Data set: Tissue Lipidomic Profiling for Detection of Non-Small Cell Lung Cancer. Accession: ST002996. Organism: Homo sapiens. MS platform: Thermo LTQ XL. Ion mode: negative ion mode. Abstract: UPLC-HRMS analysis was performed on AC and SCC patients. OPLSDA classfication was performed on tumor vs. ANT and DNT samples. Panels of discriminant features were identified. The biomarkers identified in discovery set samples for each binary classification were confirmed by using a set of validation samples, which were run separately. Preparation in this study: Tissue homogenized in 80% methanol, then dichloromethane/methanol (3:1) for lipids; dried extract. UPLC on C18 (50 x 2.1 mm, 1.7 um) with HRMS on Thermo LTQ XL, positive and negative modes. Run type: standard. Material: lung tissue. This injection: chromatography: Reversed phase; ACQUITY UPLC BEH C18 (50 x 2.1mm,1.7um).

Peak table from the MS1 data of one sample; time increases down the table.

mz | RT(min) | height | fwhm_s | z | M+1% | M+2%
156.9801 | 17.02 | 4.4e4 | 31 | - | - | -
281.9912 | 17.02 | 4.1e4 | 28 | - | - | -
269.0882 | 17.02 | 3.6e4 | 12 | - | - | -
169.0510 | 17.04 | 5.3e4 | 16 | - | - | -
144.8968 | 17.04 | 3.3e4 | 12 | - | - | -
246.8526 | 17.08 | 4.8e4 | 6 | - | - | -
235.9310 | 17.10 | 5.7e4 | 20 | - | - | -
666.0606 | 17.10 | 5.7e4 | 20 | - | - | -
140.0244 | 17.10 | 5.1e4 | 7 | - | - | -
164.0345 | 17.10 | 3.6e4 | 10 | - | - | -
178.0139 | 17.12 | 5.3e4 | 16 | - | - | -
216.0074 | 17.12 | 4.7e4 | 8 | - | - | -
113.0180 | 17.12 | 4.4e4 | 23 | - | - | -
423.0335 | 17.12 | 4.2e4 | 6 | - | - | -
103.9752 | 17.12 | 3.4e4 | 10 | - | - | -
596.0731 | 17.14 | 5.9e4 | 15 | - | - | -
550.0247 | 17.14 | 5.2e4 | 12 | - | - | -
235.0630 | 17.14 | 4.5e4 | 7 | - | - | -
183.0042 | 17.14 | 3.3e4 | 13 | - | - | -
685.2308 | 17.15 | 5.7e4 | 15 | - | - | -
465.9746 | 17.15 | 4.9e4 | 7 | - | - | -
321.9439 | 17.15 | 4.8e4 | 15 | - | - | -
557.0942 | 17.15 | 4.4e4 | 16 | - | - | -
256.9552 | 17.15 | 4.3e4 | 17 | - | - | -
163.0393 | 17.15 | 3.7e4 | 9 | - | - | -
321.2107 | 17.15 | 3.6e4 | 19 | - | - | -
139.0138 | 17.15 | 3.1e4 | 16 | - | - | -
163.8868 | 17.17 | 5.4e4 | 16 | - | - | -
421.0356 | 17.17 | 4.8e4 | 17 | - | - | -
201.1128 | 17.17 | 4.1e4 | 6 | - | - | -
471.0515 | 17.17 | 3.8e4 | 10 | - | - | -
150.0186 | 17.17 | 3.8e4 | 9 | - | - | -
299.0984 | 17.17 | 3.6e4 | 9 | - | - | -
411.1014 | 17.19 | 5.2e4 | 16 | - | - | -
503.1628 | 17.19 | 4.1e4 | 7 | - | - | -
158.0351 | 17.19 | 4.0e4 | 29 | - | - | -
144.0557 | 17.21 | 3.8e4 | 19 | - | - | -
168.9885 | 17.21 | 3.7e4 | 7 | - | - | -
387.0821 | 17.23 | 5.1e4 | 45 | - | - | -
531.0324 | 17.23 | 5.0e4 | 26 | - | - | -
255.9220 | 17.23 | 4.8e4 | 9 | - | - | -
186.1129 | 17.23 | 4.7e4 | 15 | - | - | -
160.9146 | 17.23 | 4.3e4 | 16 | - | - | -
135.0188 | 17.23 | 4.0e4 | 10 | - | - | -
323.0600 | 17.23 | 3.6e4 | 6 | - | - | -
173.0454 | 17.23 | 2.6e4 | 7 | - | - | -
341.0820 | 17.25 | 5.4e4 | 23 | - | - | -
230.8998 | 17.25 | 5.2e4 | 26 | - | - | -
116.0341 | 17.25 | 4.5e4 | 10 | - | - | -
310.0896 | 17.25 | 4.2e4 | 19 | - | - | -
157.8844 | 17.25 | 4.1e4 | 13 | - | - | -
160.8853 | 17.27 | 5.9e4 | 12 | - | - | -
304.9683 | 17.27 | 4.3e4 | 14 | - | - | -
288.8588 | 17.27 | 4.3e4 | 9 | - | - | -
224.8802 | 17.27 | 4.0e4 | 9 | - | - | -
144.8968 | 17.27 | 3.5e4 | 5 | - | - | -
855.1785 | 17.29 | 5.3e4 | 9 | - | - | -
163.0507 | 17.31 | 4.3e4 | 14 | - | - | -
225.0614 | 17.31 | 3.9e4 | 16 | - | - | -
453.0875 | 17.33 | 5.5e4 | 33 | - | - | -
417.1257 | 17.33 | 5.2e4 | 9 | - | - | -
189.0763 | 17.33 | 4.5e4 | 13 | - | - | -
310.9539 | 17.35 | 3.8e4 | 22 | - | - | -
479.0155 | 17.37 | 5.3e4 | 15 | - | - | -
499.0985 | 17.37 | 3.7e4 | 10 | - | - | -
163.0141 | 17.39 | 5.6e4 | 14 | - | - | -
134.8936 | 17.39 | 5.0e4 | 7 | - | - | -
229.0814 | 17.39 | 4.7e4 | 19 | - | - | -
292.9871 | 17.39 | 4.5e4 | 9 | - | - | -
708.1880 | 17.41 | 5.4e4 | 14 | - | - | -
200.9543 | 17.43 | 5.5e4 | 22 | - | - | -
649.0364 | 17.43 | 5.0e4 | 36 | - | - | -
359.9557 | 17.43 | 4.6e4 | 14 | - | - | -
340.9364 | 17.43 | 4.5e4 | 37 | - | - | -
201.1128 | 17.43 | 4.4e4 | 9 | - | - | -
389.1317 | 17.43 | 4.1e4 | 17 | - | - | -
217.0144 | 17.43 | 4.1e4 | 26 | - | - | -
386.9058 | 17.43 | 4.0e4 | 8 | - | - | -
307.9524 | 17.43 | 4.0e4 | 16 | - | - | -
133.0495 | 17.43 | 3.5e4 | 8 | - | - | -
471.0264 | 17.44 | 5.3e4 | 17 | - | - | -
573.0166 | 17.44 | 4.7e4 | 14 | - | - | -
131.0702 | 17.44 | 4.6e4 | 16 | - | - | -
294.9511 | 17.44 | 4.0e4 | 12 | - | - | -
125.0232 | 17.44 | 3.9e4 | 10 | - | - | -
181.0563 | 17.46 | 4.8e4 | 31 | - | - | -
159.9781 | 17.46 | 4.8e4 | 15 | - | - | -
441.0337 | 17.46 | 4.6e4 | 8 | - | - | -
473.0747 | 17.46 | 4.1e4 | 12 | - | - | -
171.0658 | 17.46 | 4.0e4 | 14 | - | - | -
503.0956 | 17.48 | 4.9e4 | 15 | - | - | -
361.1644 | 17.48 | 4.8e4 | 10 | - | - | -
135.0189 | 17.48 | 3.5e4 | 10 | - | - | -
224.9991 | 17.50 | 5.3e4 | 7 | - | - | -
185.0815 | 17.50 | 5.3e4 | 8 | - | - | -
472.0937 | 17.54 | 5.5e4 | 9 | - | - | -
160.8854 | 17.54 | 5.3e4 | 22 | - | - | -
143.0703 | 17.54 | 4.9e4 | 9 | - | - | -
160.9146 | 17.54 | 4.7e4 | 16 | - | - | -
525.0947 | 17.56 | 5.5e4 | 14 | - | - | -
613.0589 | 17.56 | 4.5e4 | 7 | - | - | -
333.9384 | 17.56 | 3.9e4 | 12 | - | - | -
788.1906 | 17.56 | 3.8e4 | 9 | - | - | -
281.9912 | 17.58 | 4.3e4 | 20 | - | - | -
453.0874 | 17.58 | 4.1e4 | 8 | - | - | -
406.1210 | 17.60 | 4.4e4 | 15 | - | - | -
411.1261 | 17.62 | 4.6e4 | 15 | - | - | -
297.9468 | 17.64 | 4.9e4 | 16 | - | - | -
299.0987 | 17.64 | 4.8e4 | 8 | - | - | -
304.9510 | 17.64 | 3.2e4 | 7 | - | - | -
221.8785 | 17.66 | 5.6e4 | 25 | - | - | -
178.0138 | 17.66 | 5.5e4 | 15 | - | - | -
181.0510 | 17.66 | 5.3e4 | 30 | - | - | -
421.2275 | 17.66 | 4.8e4 | 13 | - | - | -
121.9428 | 17.66 | 4.8e4 | 13 | - | - | -
130.0400 | 17.66 | 4.0e4 | 5 | - | - | -
116.0242 | 17.68 | 5.7e4 | 17 | - | - | -
147.0190 | 17.68 | 4.5e4 | 12 | - | - | -
340.2036 | 17.68 | 4.0e4 | 16 | - | - | -
187.9650 | 17.68 | 3.7e4 | 10 | - | - | -
122.0348 | 17.70 | 5.5e4 | 19 | - | - | -
186.1129 | 17.70 | 4.1e4 | 15 | - | - | -
471.0260 | 17.71 | 5.8e4 | 17 | - | - | -
157.8844 | 17.71 | 4.0e4 | 10 | - | - | -
530.0829 | 17.73 | 5.4e4 | 6 | - | - | -
304.9683 | 17.75 | 5.6e4 | 7 | - | - | -
144.0193 | 17.75 | 4.9e4 | 13 | - | - | -
103.9752 | 17.75 | 4.5e4 | 12 | - | - | -
321.0840 | 17.75 | 4.3e4 | 12 | - | - | -
129.0124 | 17.77 | 5.3e4 | 21 | - | - | -
162.8381 | 17.77 | 5.1e4 | 22 | - | - | -
265.9507 | 17.77 | 4.0e4 | 8 | - | - | -
142.8972 | 17.77 | 3.0e4 | 12 | - | - | -
364.8780 | 17.79 | 4.3e4 | 6 | - | - | -
369.1214 | 17.81 | 5.1e4 | 24 | - | - | -
295.9461 | 17.81 | 5.0e4 | 8 | - | - | -
407.1132 | 17.81 | 4.7e4 | 15 | - | - | -
326.1883 | 17.81 | 4.7e4 | 9 | - | - | -
294.9489 | 17.81 | 4.7e4 | 8 | - | - | -
112.9979 | 17.81 | 4.2e4 | 8 | - | - | -
229.0814 | 17.85 | 4.5e4 | 22 | - | - | -
216.9968 | 17.85 | 4.4e4 | 8 | - | - | -
341.2813 | 17.85 | 4.3e4 | 63 | - | - | -
139.0137 | 17.87 | 3.8e4 | 15 | - | - | -
271.9574 | 17.87 | 3.7e4 | 6 | - | - | -
146.0349 | 17.89 | 5.9e4 | 13 | - | - | -
724.9102 | 17.89 | 5.4e4 | 25 | - | - | -
534.9231 | 17.89 | 4.5e4 | 10 | - | - | -
288.8587 | 17.91 | 5.7e4 | 29 | - | - | -
